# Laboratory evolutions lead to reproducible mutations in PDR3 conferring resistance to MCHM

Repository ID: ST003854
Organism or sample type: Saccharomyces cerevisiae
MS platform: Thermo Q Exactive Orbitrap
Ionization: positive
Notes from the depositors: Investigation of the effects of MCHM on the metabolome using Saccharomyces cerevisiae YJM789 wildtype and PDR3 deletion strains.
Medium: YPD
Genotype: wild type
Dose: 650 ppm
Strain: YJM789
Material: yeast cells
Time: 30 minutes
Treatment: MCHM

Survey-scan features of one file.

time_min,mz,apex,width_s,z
1.05,298.097,5.9e6,4,1
1.05,130.098,3.4e6,2,-
1.07,138.091,2.1e8,5,1
1.07,121.065,2.1e8,5,1
1.07,61.040,2.7e7,5,-
1.07,111.520,8.3e6,18,1
1.07,263.139,5.2e6,4,1
1.07,118.066,3.9e6,5,1
1.07,162.113,3.6e6,8,1
1.08,64.017,3.3e7,3,1
1.08,245.186,1.7e7,4,1
1.08,215.139,1.1e7,3,1
1.08,111.021,9.6e6,13,1
1.08,131.534,5.9e6,8,-
1.08,112.018,4.1e6,10,-
1.09,130.098,1.8e7,5,1
1.09,247.177,1.7e7,4,1
1.09,60.045,1.0e7,18,1
1.11,83.061,6.4e7,11,1
1.11,61.040,3.2e7,6,-
1.11,105.043,1.2e7,10,-
1.11,74.061,4.0e6,7,-
1.12,74.097,2.0e7,3,-
1.16,83.061,7.1e7,4,-
1.16,231.171,2.1e7,5,1
1.16,102.128,2.0e7,5,-
1.16,126.055,6.3e6,4,1
1.17,74.097,2.7e7,3,-
1.17,258.109,3.7e6,3,1
1.19,274.092,8.0e6,6,1
1.20,114.067,4.1e6,4,1
1.21,229.155,1.1e7,10,1
1.24,74.097,3.6e7,5,1
1.24,105.043,8.0e6,13,-
1.24,169.076,4.9e6,6,1
1.25,83.061,1.0e8,3,-
1.27,138.091,1.5e8,6,1
1.27,121.065,1.4e8,6,1
1.27,139.095,1.3e7,6,1
1.27,215.139,5.8e6,4,1
1.27,133.105,5.6e6,2,-
1.28,202.180,3.5e6,6,1
1.29,83.061,1.1e8,5,-
1.29,74.097,3.9e7,6,-
1.29,61.040,2.7e7,12,-
1.29,102.128,2.4e7,9,-
1.29,136.062,5.6e6,4,-
1.29,162.113,4.7e6,6,1
1.31,130.098,2.8e7,5,1
1.31,470.225,3.5e6,4,1
1.32,231.171,9.3e6,5,-
1.33,268.104,4.4e8,3,1
1.33,136.062,3.0e7,5,1
1.33,269.101,6.4e6,3,-
1.35,245.186,7.9e6,4,1
1.35,120.081,3.5e6,2,-
1.36,110.021,5.4e6,21,-
1.36,263.139,4.3e6,4,1
1.39,118.087,1.5e9,5,1
1.39,235.165,2.8e8,3,1
1.39,83.061,1.1e8,11,-
1.39,140.068,3.5e7,7,1
1.39,257.147,3.2e7,3,1
1.39,86.097,2.4e7,6,-
1.39,247.177,2.0e7,4,1
1.39,119.084,5.7e6,5,-
1.39,59.074,4.7e6,3,-
1.40,231.171,2.5e7,3,1
1.40,215.139,7.0e6,3,1
1.40,265.155,3.4e6,3,-
1.41,284.099,3.1e7,3,1
1.41,152.057,1.1e7,5,-
1.41,130.098,9.5e6,6,-
1.41,121.084,5.2e6,2,-
1.43,521.197,5.3e6,3,-
1.43,133.099,4.5e6,3,1
1.43,144.066,3.8e6,8,-
1.43,499.215,3.7e6,3,-
1.44,166.086,1.4e9,3,1
1.44,120.081,2.6e8,3,1
1.44,114.067,2.7e7,4,1
1.44,138.055,1.3e7,3,-
1.44,103.055,7.7e6,2,-
1.44,167.084,5.6e6,3,-
1.44,118.065,5.6e6,4,-
1.44,190.087,4.9e6,3,-
1.44,149.060,4.8e6,3,-
1.44,131.050,4.8e6,3,-
1.44,144.081,4.1e6,5,-
1.44,207.113,3.2e6,4,-
1.45,132.102,2.6e9,5,1
1.45,86.097,1.9e8,3,1
1.45,133.105,1.8e8,5,1
1.45,217.155,2.0e7,3,1
1.45,173.129,1.6e7,4,1
1.45,231.145,6.1e6,6,-
1.45,328.223,3.2e6,3,-
1.47,162.113,2.4e7,3,1
1.47,302.208,6.1e6,3,-
1.47,79.990,4.9e6,5,-
1.47,148.097,3.8e6,4,-
1.48,205.097,2.2e8,3,1
1.48,229.155,1.1e8,3,1
1.48,188.071,7.1e7,3,1
1.48,156.042,2.4e7,6,1
1.49,203.139,4.2e7,3,-
1.49,61.040,2.2e7,10,-
1.49,230.114,1.9e7,2,-
1.49,263.139,5.2e6,3,-
1.49,110.021,4.1e6,3,-
1.49,237.124,3.8e6,2,-
1.49,72.081,3.3e6,3,-
1.51,150.058,3.3e8,3,1
1.51,158.093,2.9e7,3,-
1.51,79.990,2.4e7,3,-
1.51,104.053,5.3e6,2,-
1.51,288.192,3.5e6,5,1
1.51,176.092,3.4e6,2,-
1.52,118.087,1.1e9,4,1
1.52,116.071,5.0e8,3,1
1.52,72.082,1.4e8,2,1
1.52,117.074,2.7e7,3,1
1.52,70.066,2.3e7,3,1
1.52,146.093,9.2e6,4,-
1.52,385.245,5.9e6,4,1
1.52,191.983,5.7e6,2,-
1.52,225.970,5.2e6,3,-
1.53,122.925,1.6e7,3,-
1.53,215.139,1.3e7,3,1
1.53,162.076,1.2e7,3,-
1.53,193.998,7.6e6,3,1
1.53,187.108,6.7e6,3,-
1.53,159.113,6.6e6,3,1
1.53,221.092,5.2e6,4,1
1.55,130.087,3.9e7,3,1
1.55,274.176,1.2e7,3,1
1.55,111.045,5.6e6,3,-
1.55,312.132,3.8e6,2,-
1.56,189.124,2.1e8,3,1
1.56,223.108,2.0e7,3,1
1.56,265.035,1.7e7,3,1
1.56,143.118,7.8e6,3,-
1.56,348.997,5.8e6,3,-
1.56,60.056,5.3e6,3,-
1.58,79.990,9.4e7,4,1
1.58,83.061,8.7e7,9,-
1.58,122.925,2.4e7,4,1
1.58,290.847,1.4e7,6,1
1.58,206.886,1.2e7,6,1
1.58,286.176,3.4e6,3,-
1.59,104.071,1.3e7,2,1
1.59,132.077,9.9e6,2,-
1.59,136.076,6.0e6,4,-
1.60,182.081,1.9e8,3,1
1.60,79.990,8.8e7,7,1
1.60,257.993,2.0e7,3,1
1.60,165.055,1.8e7,3,1
1.60,270.193,5.9e6,4,1
1.60,123.044,4.8e6,3,-
1.62,233.150,1.1e7,6,1
1.63,175.108,1.4e8,3,1
1.63,129.103,1.1e7,3,-
1.63,242.186,8.8e6,3,1
1.63,173.092,8.4e6,3,-
1.63,251.020,8.4e6,3,-
1.63,539.319,6.5e6,3,1
1.63,272.161,5.9e6,3,-
1.63,330.060,3.4e6,5,1
1.64,261.145,1.8e7,3,1
1.64,219.134,1.5e7,3,1
1.64,247.129,1.1e7,3,1
1.64,260.161,1.1e7,4,1
1.64,145.109,5.4e6,2,-
1.64,281.113,4.5e6,3,1
1.64,131.118,4.1e6,3,-
1.64,110.020,3.8e6,5,-
1.66,83.061,9.7e7,7,1
1.66,105.043,7.7e6,3,-
1.66,213.077,3.5e6,2,-
1.66,213.124,3.4e6,3,-
1.67,149.993,3.6e6,2,-
1.68,90.056,4.1e8,5,1
1.68,134.019,4.2e7,3,1
1.68,269.994,1.0e7,4,1
1.68,131.082,6.6e6,4,1
1.70,64.017,1.9e8,5,1
1.70,105.043,6.7e7,6,1
1.70,226.952,1.5e7,6,1
1.70,235.119,1.1e7,5,1
1.70,158.964,9.5e6,6,1
1.70,257.101,5.8e6,4,1
1.70,256.177,4.9e6,5,1
1.70,132.003,4.1e6,6,1
1.71,187.108,4.3e6,6,1
1.72,254.161,6.8e7,4,1
1.72,61.040,2.0e7,6,-
1.72,343.198,1.1e7,3,1
1.72,246.145,9.4e6,4,1
1.72,365.180,4.4e6,3,1
1.74,132.066,6.4e6,3,-
1.75,64.017,1.3e8,3,-
1.75,161.092,9.9e6,3,1
1.75,239.103,9.1e6,3,1
1.75,228.171,7.1e6,3,-
1.75,317.182,6.6e6,3,1
1.75,318.166,5.9e6,3,1
1.76,205.119,1.2e7,5,1
1.76,233.113,1.0e7,3,1
1.76,260.161,6.0e6,3,1
1.78,115.087,1.1e8,3,1
1.78,226.155,5.4e7,3,1
1.78,173.092,1.9e7,3,1
1.78,164.030,8.1e6,3,-
1.78,232.129,6.5e6,3,1
1.78,189.124,6.0e6,4,-
1.78,70.066,4.9e6,3,-
1.78,259.129,4.6e6,4,1
1.78,84.045,4.1e6,4,-
1.79,120.066,2.7e8,4,1
1.79,76.040,1.7e8,3,1
1.79,74.061,1.4e7,4,1
1.79,192.025,1.1e7,3,-
1.79,117.066,7.2e6,4,-
1.79,422.201,4.8e6,3,1
1.79,472.277,3.2e6,4,1
1.80,148.060,9.9e8,4,1
1.80,130.050,1.4e8,4,1
1.80,149.064,5.8e7,4,1
1.80,102.056,2.4e7,5,1
1.80,84.045,1.5e7,4,1
1.80,400.219,7.1e6,5,1
1.80,203.103,6.0e6,3,-
1.80,436.217,3.9e6,3,1
1.82,147.077,3.7e8,3,1
1.82,83.061,1.1e8,8,-
1.82,276.156,9.9e6,5,1
1.82,171.077,8.3e6,5,1
1.82,129.066,5.0e6,3,1
1.82,101.072,4.6e6,3,-
1.82,414.235,4.5e6,4,1
1.82,116.071,4.3e6,18,-
1.83,191.103,1.2e7,3,1
1.83,255.098,1.2e7,3,1
1.83,175.108,9.2e6,4,1
1.83,614.352,7.0e6,3,1
1.83,166.086,5.4e6,8,-
1.83,123.056,4.3e6,3,-
1.84,134.045,2.5e8,6,1
1.84,290.135,1.4e7,4,1
1.84,612.336,6.5e6,3,1
1.84,244.093,5.7e6,6,1
1.84,199.108,4.1e6,3,-
1.84,74.024,3.9e6,11,-
1.86,228.146,4.2e7,3,1
1.86,308.091,3.1e7,3,1
1.86,61.040,2.8e7,10,-
1.86,304.151,5.0e6,4,-
1.86,320.172,3.3e6,4,-
1.86,529.299,3.2e6,4,1
1.87,246.145,8.7e6,3,1
1.87,472.241,7.9e6,4,1
1.87,269.113,3.2e6,3,-
1.88,189.087,1.9e7,3,1
1.88,106.050,1.8e7,3,-
1.88,244.129,1.1e7,3,1
1.88,315.203,5.7e6,3,-
1.90,218.114,3.1e7,3,1
1.90,315.167,2.1e7,3,1
1.90,209.104,1.8e7,3,1
1.90,219.098,1.6e7,3,1
1.90,60.045,1.1e7,6,1
1.90,232.129,6.1e6,3,-
1.90,600.336,3.6e6,3,1
1.91,166.053,1.1e8,3,1
1.91,200.140,4.9e7,3,1
1.91,61.041,3.0e7,6,-
1.91,191.103,1.2e7,3,1
1.91,292.166,4.8e6,3,-
1.92,270.156,1.2e7,4,1
1.92,107.054,1.1e7,3,-
1.92,88.040,1.1e7,8,1
1.92,230.114,7.5e6,3,-
1.94,218.125,1.5e7,3,-
1.94,556.310,1.1e7,4,1
1.94,586.320,6.6e6,3,1
1.94,301.151,6.4e6,3,1
1.95,61.040,3.4e7,3,-
1.95,359.193,2.4e7,3,1
1.95,177.087,2.0e7,3,1
1.95,262.104,1.4e7,4,1
1.95,306.049,6.5e6,3,-
1.95,372.188,6.4e6,3,1
1.95,578.291,3.7e6,4,1
1.96,133.061,3.4e8,3,1
1.96,214.130,1.4e8,3,1
1.96,430.230,1.2e7,4,1
1.96,116.035,6.8e6,4,1
1.98,286.151,1.7e7,3,1
1.98,187.072,8.3e6,5,1
1.98,190.119,7.5e6,3,-
1.98,393.180,6.7e6,4,1
1.98,529.262,5.4e6,3,1
1.99,258.110,2.3e8,5,1
1.99,195.088,6.3e7,3,1
1.99,248.124,1.2e7,3,1
1.99,204.098,4.1e6,3,-
1.99,499.251,4.1e6,4,1
2.00,205.082,1.3e8,4,1
2.00,61.040,3.4e7,4,-
2.00,216.063,2.7e7,3,1
2.00,64.017,2.0e7,5,-
2.00,221.113,1.1e7,3,-
2.00,280.092,1.1e7,5,1
2.00,249.108,8.4e6,5,1
2.00,443.225,6.4e6,4,1
2.00,371.709,4.9e6,3,2
2.00,347.193,3.2e6,4,1
2.02,176.103,8.5e7,4,1
2.02,186.124,4.3e7,3,1
2.02,159.077,2.7e7,3,1
2.02,177.087,2.0e7,4,1
2.02,258.145,1.5e7,4,1
2.02,258.156,6.5e6,3,1
2.02,272.135,5.7e6,4,1
2.02,239.114,4.6e6,3,-
2.02,277.103,3.8e6,3,-
2.02,267.109,3.5e6,5,1
2.03,145.097,1.4e7,4,1
2.03,522.220,1.2e7,3,1
2.03,320.109,6.0e6,4,1
2.03,592.273,5.6e6,3,-
2.04,276.119,4.3e7,3,1
2.04,488.235,2.1e7,5,1
2.04,655.341,5.9e6,4,1
2.04,585.288,3.9e6,3,1
2.06,191.066,4.7e7,4,1
2.06,430.194,9.5e6,3,1
2.06,163.072,8.5e6,2,-
2.06,146.081,7.0e6,8,-
2.06,345.177,5.8e6,4,1
2.06,473.236,5.0e6,3,1
2.06,263.088,4.7e6,4,1
2.06,248.088,4.2e6,3,1
2.06,519.241,4.2e6,4,1
2.06,253.093,4.2e6,3,-
2.07,446.225,1.4e7,3,1
2.07,244.130,7.0e6,3,1
2.07,218.114,6.6e6,3,-
2.07,319.162,5.2e6,3,1
2.07,318.130,3.3e6,4,1
2.08,230.150,8.3e6,4,1
2.08,252.108,4.5e6,5,1
2.08,388.183,3.9e6,4,1
2.08,584.304,3.9e6,3,1
2.08,431.225,3.8e6,3,-
2.10,83.061,1.3e8,13,1
2.10,235.093,1.2e7,6,1
2.10,376.183,4.0e6,3,-
2.10,359.156,3.4e6,3,-
2.11,110.021,9.4e6,14,-
2.11,244.141,8.4e6,3,1
2.11,180.087,4.0e6,5,1
2.12,207.098,1.3e7,4,1
2.12,225.099,8.6e6,3,1
2.12,531.242,3.8e6,3,1
2.14,248.124,5.0e6,3,1
2.14,712.363,3.9e6,3,1
2.14,602.279,3.7e6,5,-
2.14,603.282,3.4e6,5,1
2.15,216.135,9.7e6,3,1
2.15,221.077,6.9e6,3,1
2.15,271.152,4.1e6,3,-
2.15,579.245,3.4e6,3,1
2.16,204.098,2.0e7,3,1
2.16,343.162,5.4e6,3,1
2.16,414.199,4.6e6,4,1
2.16,613.295,3.8e6,3,1
2.18,275.135,1.3e7,4,1
2.18,329.157,8.4e6,3,1
2.18,234.109,5.9e6,6,1
2.18,363.151,5.8e6,3,1
2.19,243.146,7.0e6,3,1
2.19,420.173,6.6e6,3,1
2.19,485.236,5.5e6,4,-
2.19,526.263,3.5e6,4,1
2.19,629.290,3.2e6,3,1
2.20,190.083,1.6e7,3,1
2.20,292.114,7.2e6,3,1
2.22,61.040,3.8e7,22,-
2.22,317.146,1.5e7,4,1
2.22,193.082,6.6e6,3,-
2.22,202.119,4.7e6,3,-
2.22,307.080,3.6e6,3,2
2.23,543.242,5.6e6,3,1
2.24,558.253,3.8e6,4,1
2.26,446.189,1.0e7,3,1
2.27,574.247,8.7e6,6,1
2.27,375.151,4.7e6,3,-
2.30,83.061,1.2e8,3,-
2.30,430.194,6.0e6,3,1
